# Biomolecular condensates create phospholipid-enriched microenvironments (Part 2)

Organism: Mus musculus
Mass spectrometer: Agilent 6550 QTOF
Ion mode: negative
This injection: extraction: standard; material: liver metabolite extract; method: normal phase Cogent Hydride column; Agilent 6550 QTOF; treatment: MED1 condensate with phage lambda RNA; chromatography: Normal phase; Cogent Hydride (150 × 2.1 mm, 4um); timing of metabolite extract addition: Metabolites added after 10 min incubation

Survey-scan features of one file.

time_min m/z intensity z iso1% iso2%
2.68 293.892 1.7e5 - - -
2.68 294.890 1.4e5 - - -
2.68 283.264 1.2e5 1 22 -
2.68 311.902 1.1e5 - - -
2.68 312.900 8.3e4 - - -
2.68 370.869 7.8e4 1 24 22
2.68 246.941 6.8e4 - - -
2.69 145.039 1.3e6 1 2 -
2.69 172.958 3.5e5 1 13 12
2.69 123.044 1.9e5 - - -
2.69 255.233 1.6e5 1 17 -
2.69 154.965 1.3e5 - - -
2.69 154.948 7.7e4 - - -
2.69 190.966 6.9e4 - - -
2.69 210.975 6.4e4 - - -
2.73 145.540 1.3e5 - - -
2.81 139.985 1.7e5 - - -
2.81 144.996 9.5e4 - - -
2.81 174.017 6.2e4 - - -
2.83 175.026 1.3e7 1 6 1
2.83 351.055 2.1e5 1 15 -
2.83 115.004 1.7e5 - - -
2.83 87.009 1.5e5 - - -
2.89 274.951 3.0e5 1 17 7
2.89 256.940 9.0e4 1 22 -
2.89 174.013 5.7e4 - - -
2.91 359.043 8.5e4 - - -
2.92 168.990 4.8e4 - - -
2.97 272.046 9.3e4 - - -
2.97 279.000 5.9e4 - - -
2.99 273.043 2.1e5 1 13 -
3.06 89.025 1.0e7 1 3 1
3.06 43.018 2.2e5 - - -
3.09 270.978 1.2e5 - - -
3.09 187.042 1.2e5 - - -
3.11 195.906 5.3e4 - - -
3.12 211.002 6.8e4 - - -
3.14 194.906 2.9e5 - - -
3.14 288.987 1.2e5 - - -
3.17 192.052 5.0e4 - - -
3.32 264.041 2.4e5 1 10 -
3.32 621.130 9.1e4 1 25 -
3.32 317.052 7.1e4 - - -
3.34 135.031 1.2e5 - - -
3.40 144.996 1.1e5 - - -
3.45 402.082 1.5e5 1 15 -
3.47 165.040 1.6e5 - - -
3.47 109.992 1.5e5 - - -
3.49 292.892 2.0e5 - - -
3.49 292.946 8.7e4 - - -
3.50 232.925 5.7e5 - - -
3.50 234.923 7.8e4 - - -
3.55 233.925 1.0e5 - - -
3.57 283.069 1.5e5 - - -
3.58 369.061 8.1e4 - - -
3.63 459.112 1.3e5 - - -
3.67 167.022 5.5e5 1 7 -
3.67 335.049 7.7e4 - - -
3.69 255.233 4.7e4 - - -
3.72 535.154 1.2e5 1 26 -
3.73 303.035 6.4e4 - - -
3.82 267.074 9.8e5 1 13 -
3.85 241.012 1.0e5 - - -
3.87 533.102 4.7e4 - - -
3.90 447.137 4.6e4 - - -
3.92 144.067 6.9e4 - - -
4.03 269.088 1.3e5 - - -
4.03 242.052 7.8e4 - - -
4.07 215.034 1.8e6 1 7 30
4.07 61.988 1.9e5 - - -
4.07 280.981 1.5e5 - - -
4.07 103.040 8.0e4 - - -
4.07 283.104 6.3e4 - - -
4.07 289.285 5.6e4 - - -
4.07 221.012 5.0e4 - - -
4.07 148.992 4.9e4 - - -
4.08 179.057 6.4e5 1 9 -
4.08 278.982 4.2e5 - - -
4.08 298.990 1.9e5 1 19 -
4.08 113.025 1.7e5 - - -
4.08 359.120 1.6e5 - - -
4.08 313.065 1.1e5 - - -
4.08 119.035 9.5e4 - - -
4.08 358.957 6.3e4 - - -
4.08 317.002 5.1e4 - - -
4.10 329.040 2.9e5 1 13 10
4.10 161.046 9.9e4 - - -
4.10 367.106 7.8e4 - - -
4.10 143.035 6.6e4 - - -
4.12 235.070 1.6e5 2 22 -
4.12 101.024 5.8e4 - - -
4.12 71.014 5.6e4 - - -
4.15 279.984 7.6e4 - - -
4.15 152.997 6.6e4 - - -
4.51 195.052 1.7e6 1 7 2
4.59 211.022 5.5e4 - - -
4.68 393.011 6.7e4 - - -
4.76 117.929 7.4e4 - - -
4.79 135.030 7.9e4 - - -
4.81 116.929 5.8e5 - - -
4.83 389.014 5.4e4 - - -
4.83 289.277 4.7e4 - - -
4.86 391.009 9.3e5 1 22 -
4.86 255.233 5.6e4 - - -
4.88 310.902 6.9e4 - - -
4.89 292.892 1.4e5 - - -
4.92 94.994 1.0e5 - - -
4.94 194.906 1.9e5 - - -
4.94 233.925 8.0e4 - - -
4.96 289.285 4.9e4 - - -
4.99 232.925 4.8e5 - - -
4.99 234.923 6.5e4 - - -
5.06 292.946 8.0e4 - - -
5.22 125.001 1.7e5 - - -
5.26 286.061 6.5e6 1 8 4
5.27 578.152 1.1e6 1 22 9
5.27 166.019 6.6e5 - - -
5.27 573.128 1.9e5 1 20 -
5.39 145.039 1.7e6 - - -
5.41 123.044 2.7e5 - - -
5.42 145.540 1.8e5 - - -
5.44 158.106 4.6e4 - - -
5.46 132.924 5.3e4 - - -
5.50 100.934 7.4e4 - - -
5.54 115.921 1.8e5 - - -
5.54 130.945 1.2e5 - - -
5.82 621.130 1.1e5 1 24 -
5.82 605.156 5.1e4 - - -
6.03 289.279 6.1e4 - - -
6.08 170.991 5.8e4 - - -
6.45 458.120 4.7e4 - - -
6.55 138.985 9.6e4 - - -
6.55 289.287 6.7e4 - - -
6.56 152.987 2.7e5 - - -
6.66 916.156 9.8e4 1 29 -
6.68 124.008 1.3e6 1 3 4
6.68 416.099 7.5e5 1 16 7
6.68 791.142 1.1e5 1 29 25
6.68 249.022 1.1e5 - - -
6.68 666.127 6.5e4 - - -
6.68 1041.171 5.5e4 - - -
6.68 874.095 4.9e4 - - -
6.68 499.051 4.6e4 - - -
6.91 152.987 1.5e5 - - -
7.11 537.134 3.9e5 1 18 -
7.11 245.044 1.8e5 - - -
7.12 305.045 9.8e4 - - -
7.14 289.291 7.1e4 - - -
7.16 135.030 1.0e5 - - -
7.31 112.938 1.4e5 - - -
7.31 405.028 7.6e4 - - -
7.46 286.061 1.0e5 - - -
7.46 578.151 9.5e4 - - -
7.57 335.048 7.7e5 1 11 -
7.57 315.042 3.0e5 1 12 -
7.59 161.021 6.1e5 1 6 -
7.59 117.031 8.7e4 - - -
7.59 73.040 6.0e4 - - -
7.74 294.091 7.9e4 - - -
7.77 291.086 2.4e7 1 21 4
7.77 273.073 1.3e5 - - -
7.79 247.094 1.7e5 - - -
7.95 621.130 1.4e5 1 24 -
7.95 605.156 7.0e4 - - -
8.10 606.075 5.7e5 1 20 6
8.12 289.286 5.5e4 - - -
8.22 164.072 1.4e5 - - -
8.22 249.061 5.3e4 - - -
8.23 565.048 4.2e5 1 18 -
8.23 302.534 7.6e4 - - -
8.28 333.058 2.2e5 - - -
8.28 625.149 6.8e4 - - -
8.33 180.067 1.4e5 - - -
8.33 203.057 6.0e4 - - -
8.35 369.061 1.7e5 - - -
8.40 351.051 2.4e5 - - -
8.40 123.044 4.9e4 - - -
8.42 572.080 4.6e5 1 20 -
8.42 145.039 2.3e5 - - -
8.43 560.140 8.1e4 - - -
8.48 160.026 1.5e6 1 7 -
8.48 116.035 9.2e4 - - -
8.53 174.041 4.2e5 1 7 -
8.55 348.088 8.0e5 1 15 6
8.55 664.118 2.3e5 1 25 -
8.56 331.556 5.4e4 - - -
8.58 171.067 1.8e5 - - -
8.61 130.088 4.0e5 1 8 -
8.65 133.015 4.5e6 1 4 1
8.65 115.004 2.0e5 - - -
8.65 236.989 1.3e5 - - -
8.68 225.008 6.2e4 - - -
8.71 147.030 7.2e5 1 5 -
8.71 129.019 8.1e4 - - -
8.71 325.034 4.9e4 - - -
8.73 88.988 1.7e5 - - -
8.73 288.951 5.3e4 - - -
8.76 640.139 4.9e4 - - -
8.81 272.089 4.8e5 - - -
8.81 273.086 7.9e4 - - -
8.83 117.020 1.9e6 1 4 -
8.83 194.906 1.9e5 - - -
8.83 73.029 9.7e4 - - -
8.85 172.025 6.8e4 - - -
8.85 313.065 4.8e4 - - -
8.86 190.037 1.7e6 1 7 1
8.88 176.057 3.3e5 - - -
8.93 231.063 1.1e5 - - -
8.93 329.039 1.1e5 - - -
8.93 273.075 6.4e4 - - -
8.95 343.996 2.1e5 - - -
8.96 468.130 2.3e5 1 20 -
9.01 307.115 1.1e5 - - -
9.04 354.059 5.5e4 - - -
9.08 558.065 3.4e5 1 19 6
9.11 322.035 1.3e5 - - -
9.11 816.575 4.7e4 1 51 -
9.13 262.069 1.1e7 1 9 2
9.13 218.079 4.8e5 1 9 -
9.13 361.994 2.7e5 1 22 7
9.13 340.046 1.2e5 1 16 -
9.13 420.003 8.9e4 1 21 13
9.13 525.143 5.3e4 - - -
9.14 360.036 3.4e6 1 10 6
9.14 438.013 1.0e5 1 22 15
9.14 187.073 8.7e4 - - -
9.18 188.057 1.7e6 1 7 1
9.18 629.135 1.1e5 1 26 -
9.18 286.024 8.6e4 - - -
9.18 287.984 4.9e4 1 27 -
9.19 96.960 2.9e6 - - -
9.19 98.957 1.2e5 - - -
9.24 283.264 4.9e4 - - -
9.26 389.052 1.4e6 1 12 7
9.28 132.031 3.6e5 - - -
9.29 116.072 2.9e5 1 7 -
9.29 203.068 5.2e4 - - -
9.31 115.921 2.0e5 - - -
9.31 376.103 1.2e5 1 13 -
9.31 258.039 5.9e4 - - -
9.32 130.945 1.2e5 - - -
9.32 100.934 7.8e4 - - -
9.32 270.926 6.3e4 1 14 -
9.34 131.035 6.7e4 - - -
9.34 132.924 5.8e4 - - -
9.38 352.997 3.9e5 1 13 60
9.38 356.994 1.6e5 1 14 12
9.41 468.130 4.4e5 1 20 7
9.44 816.139 9.4e4 1 36 51
9.46 174.938 2.4e6 - - -
9.46 176.935 1.8e5 - - -
9.47 252.915 2.6e5 - - -
9.47 175.938 1.4e5 - - -
9.47 173.997 9.8e4 - - -
9.47 695.014 9.5e4 1 35 82
9.49 172.999 2.4e5 2 15 -
9.49 639.093 1.2e5 1 27 42
9.51 347.004 1.7e6 1 15 37
9.52 59.014 1.9e6 - - -
9.52 350.999 1.1e5 - - -
9.52 384.960 6.9e4 1 14 48
9.54 255.233 4.8e4 - - -
9.59 172.959 2.4e5 - - -
9.59 558.924 7.5e4 1 22 55
9.61 292.892 3.7e5 - - -
9.61 343.996 3.0e5 1 17 -
9.61 310.903 2.6e5 - - -
9.62 315.042 7.9e5 1 11 3
9.62 335.048 5.1e5 1 13 -
9.62 246.941 1.6e5 - - -
9.62 294.890 6.6e4 - - -
9.64 232.925 7.4e5 - - -
9.64 340.001 2.9e5 1 25 -
9.64 155.002 2.4e5 - - -
9.64 116.928 1.7e5 - - -
9.64 292.946 1.5e5 - - -
9.64 292.022 1.3e5 - - -
9.64 233.925 1.2e5 - - -
9.64 234.923 1.0e5 - - -
9.64 351.050 1.0e5 1 19 -
9.64 370.869 8.3e4 1 24 21
9.64 293.892 8.0e4 - - -
9.64 369.061 7.5e4 1 21 -
9.64 336.899 6.7e4 1 24 19
9.64 311.902 5.5e4 - - -
9.64 312.900 4.6e4 - - -
9.66 118.051 2.5e5 - - -
9.66 175.025 1.5e5 - - -
9.67 60.017 4.6e4 - - -
9.71 403.067 3.2e5 - - -
9.71 351.998 6.7e4 - - -
9.72 132.031 2.9e5 - - -
9.74 289.116 2.6e5 1 14 -
9.74 405.025 2.3e5 - - -
9.74 383.076 1.5e5 1 18 -
9.74 654.087 8.5e4 1 30 49
9.76 305.101 1.7e7 - - -
9.76 611.205 6.9e4 - - -
9.80 306.079 1.1e7 1 12 4
9.80 613.160 2.1e5 1 26 14
9.80 272.089 1.1e5 - - -
9.80 406.008 9.2e4 1 29 -
9.80 152.535 5.1e4 - - -
9.82 320.107 8.7e4 - - -
9.84 404.045 1.0e5 - - -
9.89 261.074 1.9e6 - - -
9.89 96.960 3.7e5 - - -
9.89 174.938 2.9e5 - - -
9.89 292.892 1.6e5 - - -
9.90 191.021 3.1e6 1 6 1
9.90 111.009 1.3e5 - - -
9.90 294.994 5.3e4 - - -
9.92 203.067 5.3e4 - - -
9.94 146.046 1.1e6 1 6 -
9.95 128.035 6.2e4 - - -
9.97 389.052 3.8e5 - - -
9.99 291.153 1.2e6 - - -
9.99 333.040 7.2e4 - - -
10.00 391.010 2.5e5 1 24 -
10.00 351.051 2.3e5 1 17 -
10.00 145.039 1.7e5 - - -
10.00 369.061 1.7e5 1 19 -
10.00 289.068 6.3e4 - - -
10.00 357.089 5.3e4 - - -
10.09 388.067 2.9e5 - - -
10.10 581.206 3.6e5 1 25 -
10.10 390.026 3.2e5 - - -
10.10 246.110 1.3e5 - - -
10.10 619.162 5.9e4 - - -
10.12 290.102 2.1e7 - - -
10.14 368.077 1.3e5 - - -
10.14 338.066 7.0e4 - - -
10.14 350.066 6.3e4 - - -
10.15 288.122 4.8e4 - - -
10.17 88.040 4.8e5 - - -
10.19 215.068 5.2e5 1 9 -
10.20 343.021 1.2e5 - - -
10.20 635.113 9.4e4 - - -
10.23 344.006 4.0e5 1 12 -
10.25 307.079 3.1e5 1 14 -
10.25 176.942 5.7e4 - - -
10.27 369.061 1.7e5 1 17 -
10.27 333.040 9.0e4 - - -
10.29 391.010 3.6e5 1 23 9
10.29 389.051 3.1e5 - - -
10.29 351.050 2.5e5 1 17 -
10.29 636.098 1.1e5 1 26 -
10.29 391.053 9.2e4 - - -
10.29 433.012 5.0e4 - - -
10.32 621.130 6.4e4 - - -
10.45 605.145 7.8e5 1 34 21
10.45 313.054 5.2e5 1 26 18
10.45 145.061 1.1e5 - - -
10.58 954.193 2.1e5 1 38 -
10.60 323.029 1.3e5 - - -
10.60 662.102 1.0e5 - - -
10.60 540.054 7.2e4 - - -
10.62 615.120 2.5e5 1 21 -
10.63 115.921 8.8e4 - - -
10.65 391.009 2.7e5 1 24 -
10.65 172.958 5.8e4 - - -
10.65 238.094 5.0e4 - - -
10.66 262.069 5.9e4 - - -
10.66 232.925 4.7e4 - - -
10.68 130.945 4.8e4 - - -
10.85 329.031 1.0e5 - - -
10.86 291.087 2.5e7 - - -
10.90 913.213 2.9e5 1 37 11
10.90 164.012 5.6e4 - - -
11.05 247.094 2.8e5 1 12 -
11.06 145.039 3.0e5 - - -
11.06 273.074 2.2e5 - - -
11.08 292.088 8.5e6 1 17 2
11.08 123.044 7.0e4 - - -
11.08 203.104 4.9e4 - - -
11.11 621.122 2.3e5 1 23 -
11.11 164.012 7.8e4 - - -
11.13 329.031 1.4e5 - - -
11.13 855.206 6.8e4 - - -
11.16 233.079 3.4e5 - - -
11.18 215.068 3.7e5 1 10 -
11.20 333.040 1.1e5 - - -
11.20 445.032 5.8e4 - - -
11.21 463.098 7.6e5 1 16 -
11.21 171.007 2.0e5 - - -
11.23 487.043 1.8e5 1 22 -
11.23 581.124 6.7e4 - - -
11.24 459.066 8.7e4 - - -
11.29 638.147 5.1e5 1 25 6
11.29 346.056 3.5e5 1 13 -
11.36 351.050 1.5e5 - - -
11.38 291.152 1.7e6 - - -
11.38 391.009 1.8e5 1 23 -
11.38 369.061 9.7e4 - - -
11.44 115.921 6.9e4 - - -
11.46 551.113 2.2e5 1 17 -
11.46 259.023 9.8e4 - - -
11.54 611.145 5.4e5 1 27 13
11.54 305.070 1.8e5 2 25 -
11.54 389.054 6.2e4 - - -
